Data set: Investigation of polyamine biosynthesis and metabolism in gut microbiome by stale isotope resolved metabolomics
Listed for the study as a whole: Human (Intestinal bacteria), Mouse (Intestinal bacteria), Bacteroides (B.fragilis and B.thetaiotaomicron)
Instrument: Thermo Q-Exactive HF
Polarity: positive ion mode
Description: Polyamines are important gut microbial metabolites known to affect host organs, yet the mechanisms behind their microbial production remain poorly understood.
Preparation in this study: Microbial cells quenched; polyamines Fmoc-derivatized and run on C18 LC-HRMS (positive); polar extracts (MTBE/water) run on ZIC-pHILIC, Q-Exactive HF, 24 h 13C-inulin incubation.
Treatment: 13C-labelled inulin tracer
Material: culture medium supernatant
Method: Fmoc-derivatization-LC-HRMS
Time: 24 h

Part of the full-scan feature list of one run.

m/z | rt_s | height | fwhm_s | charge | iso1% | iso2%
89.060 | 593 | 2.8e6 | 5 | - | - | -
91.039 | 593 | 1.3e6 | 6 | - | - | -
113.096 | 593 | 5.3e5 | 28 | - | - | -
95.086 | 593 | 5.2e5 | 67 | - | - | -
130.154 | 593 | 3.0e6 | 5 | - | - | -
507.228 | 593 | 7.1e5 | 7 | 1 | 40 | -
81.070 | 593 | 1.9e6 | 3 | - | - | -
180.089 | 593 | 7.1e5 | 9 | - | - | -
130.118 | 594 | 8.8e5 | 2 | - | - | -
136.021 | 594 | 1.7e6 | 4 | - | - | -
89.060 | 595 | 2.8e6 | 5 | - | - | -
81.070 | 595 | 1.8e6 | 2 | - | - | -
91.039 | 596 | 1.4e6 | 9 | - | - | -
428.446 | 596 | 1.1e6 | 9 | 1 | 40 | -
88.113 | 596 | 2.6e6 | 4 | - | - | -
136.021 | 596 | 1.7e6 | 2 | - | - | -
102.128 | 597 | 2.6e6 | 5 | - | - | -
136.021 | 598 | 1.6e6 | 1 | - | - | -
101.096 | 598 | 1.3e6 | 3 | - | - | -
102.128 | 598 | 2.4e6 | 1 | - | - | -
131.156 | 598 | 1.5e6 | 7 | - | - | -
114.092 | 599 | 2.9e6 | 11 | - | - | -
88.113 | 599 | 2.5e6 | 2 | - | - | -
136.021 | 599 | 1.6e6 | 2 | - | - | -
130.199 | 599 | 9.9e5 | 5 | - | - | -
136.021 | 601 | 1.5e6 | 2 | - | - | -
102.092 | 601 | 6.6e5 | 86 | - | - | -
81.070 | 601 | 1.9e6 | 5 | - | - | -
79.055 | 601 | 1.3e6 | 12 | - | - | -
130.119 | 602 | 9.7e5 | 2 | - | - | -
101.096 | 602 | 1.2e6 | 4 | - | - | -
81.070 | 603 | 1.7e6 | 8 | 1 | 8 | -
130.120 | 603 | 9.6e5 | 2 | - | - | -
130.199 | 603 | 1.0e6 | 4 | - | - | -
88.113 | 604 | 2.6e6 | 7 | - | - | -
80.050 | 604 | 1.5e6 | 4 | - | - | -
91.039 | 604 | 1.2e6 | 1 | - | - | -
89.060 | 604 | 2.6e6 | 1 | - | - | -
115.112 | 605 | 8.6e5 | 56 | - | - | -
131.156 | 605 | 1.4e6 | 3 | - | - | -
102.128 | 606 | 2.8e6 | 5 | - | - | -
89.060 | 607 | 2.7e6 | 3 | - | - | -
79.055 | 607 | 1.2e6 | 4 | - | - | -
124.087 | 607 | 7.1e5 | 31 | - | - | -
130.155 | 607 | 2.9e6 | 6 | - | - | -
88.113 | 608 | 2.6e6 | 2 | - | - | -
130.154 | 609 | 3.0e6 | 5 | - | - | -
130.199 | 609 | 1.0e6 | 5 | - | - | -
101.096 | 610 | 1.3e6 | 11 | - | - | -
130.118 | 610 | 7.1e5 | 2 | - | - | -
88.113 | 611 | 2.4e6 | 2 | - | - | -
153.127 | 611 | 2.3e6 | 63 | - | - | -
130.119 | 611 | 1.0e6 | 2 | - | - | -
89.060 | 611 | 2.4e6 | 4 | - | - | -
104.050 | 611 | 1.5e6 | 1 | - | - | -
79.055 | 611 | 1.3e6 | 8 | - | - | -
114.091 | 612 | 2.7e6 | 7 | - | - | -
130.151 | 612 | 7.9e5 | 1 | - | - | -
130.199 | 613 | 1.1e6 | 4 | - | - | -
89.060 | 613 | 2.7e6 | 9 | - | - | -
80.050 | 613 | 1.7e6 | 11 | - | - | -
91.039 | 613 | 1.3e6 | 28 | - | - | -
130.154 | 614 | 3.2e6 | 7 | - | - | -
88.113 | 614 | 2.7e6 | 6 | - | - | -
102.128 | 614 | 2.8e6 | 2 | - | - | -
101.096 | 614 | 1.2e6 | 6 | - | - | -
130.119 | 614 | 1.0e6 | 3 | 1 | 10 | -
81.070 | 615 | 1.7e6 | 4 | - | - | -
130.120 | 616 | 7.7e5 | 2 | - | - | -
81.070 | 617 | 1.5e6 | 1 | - | - | -
131.157 | 617 | 1.3e6 | 2 | - | - | -
102.128 | 618 | 2.7e6 | 4 | - | - | -
114.092 | 618 | 2.8e6 | 4 | - | - | -
131.157 | 619 | 1.2e6 | 2 | - | - | -
79.055 | 620 | 1.2e6 | 3 | - | - | -
130.199 | 621 | 1.1e6 | 4 | 1 | 10 | -
323.211 | 621 | 1.0e6 | 6 | - | - | -
88.113 | 621 | 2.7e6 | 7 | - | - | -
130.118 | 621 | 9.9e5 | 2 | - | - | -
100.084 | 622 | 4.9e5 | 9 | - | - | -
131.156 | 622 | 1.6e6 | 5 | - | - | -
130.120 | 622 | 1.2e6 | 3 | - | - | -
79.055 | 622 | 1.2e6 | 12 | - | - | -
104.050 | 623 | 1.5e6 | 5 | 1 | 9 | -
81.070 | 623 | 1.6e6 | 7 | - | - | -
249.184 | 623 | 5.2e5 | 8 | - | - | -
102.128 | 624 | 2.9e6 | 5 | - | - | -
101.096 | 624 | 1.2e6 | 17 | - | - | -
114.091 | 624 | 2.8e6 | 3 | - | - | -
204.138 | 624 | 1.3e6 | 7 | 1 | 17 | -
99.513 | 625 | 8.1e5 | 48 | - | - | -
118.086 | 626 | 9.5e5 | 31 | - | - | -
89.060 | 627 | 2.4e6 | 14 | - | - | -
127.112 | 627 | 5.7e5 | 16 | - | - | -
114.091 | 627 | 2.8e6 | 4 | - | - | -
80.050 | 627 | 1.7e6 | 23 | - | - | -
131.156 | 627 | 1.5e6 | 5 | - | - | -
235.169 | 627 | 5.7e5 | 7 | 1 | 20 | -
130.154 | 628 | 3.2e6 | 11 | - | - | -
118.065 | 628 | 9.7e5 | 8 | 1 | 12 | -
